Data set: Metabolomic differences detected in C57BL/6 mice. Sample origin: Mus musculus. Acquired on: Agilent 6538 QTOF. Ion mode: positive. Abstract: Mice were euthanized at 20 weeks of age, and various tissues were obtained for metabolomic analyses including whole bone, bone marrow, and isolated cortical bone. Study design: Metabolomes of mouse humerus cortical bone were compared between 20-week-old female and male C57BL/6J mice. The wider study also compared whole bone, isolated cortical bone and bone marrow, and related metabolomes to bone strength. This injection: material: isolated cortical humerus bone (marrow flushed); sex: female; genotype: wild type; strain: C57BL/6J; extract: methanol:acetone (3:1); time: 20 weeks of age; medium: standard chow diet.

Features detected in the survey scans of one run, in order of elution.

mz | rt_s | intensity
392.117 | 402 | 1.8e3
926.634 | 402 | 1.8e3
400.264 | 404 | 9.3e3
803.487 | 404 | 9.2e3
747.594 | 404 | 7.8e3
579.838 | 404 | 7.0e3
354.263 | 404 | 6.8e3
733.031 | 404 | 6.0e3
286.117 | 404 | 5.6e3
711.534 | 404 | 5.2e3
378.248 | 404 | 5.2e3
452.831 | 404 | 4.5e3
630.369 | 404 | 4.1e3
493.244 | 404 | 3.8e3
724.534 | 404 | 3.6e3
844.492 | 404 | 3.4e3
395.256 | 404 | 3.4e3
293.053 | 404 | 3.4e3
868.485 | 404 | 2.6e3
396.093 | 404 | 2.5e3
664.408 | 404 | 2.5e3
904.654 | 404 | 2.4e3
369.740 | 404 | 2.3e3
791.545 | 404 | 2.0e3
1066.500 | 404 | 1.9e3
461.292 | 404 | 1.6e3
888.557 | 404 | 1.5e3
721.579 | 405 | 1.0e4
675.534 | 405 | 9.6e3
242.126 | 405 | 6.1e3
264.109 | 405 | 3.0e3
103.127 | 405 | 2.4e3
314.150 | 405 | 2.4e3
278.074 | 406 | 8.0e3
221.030 | 406 | 7.9e3
594.365 | 406 | 7.3e3
183.052 | 406 | 5.9e3
324.072 | 406 | 3.3e3
616.346 | 406 | 2.6e3
392.785 | 406 | 2.6e3
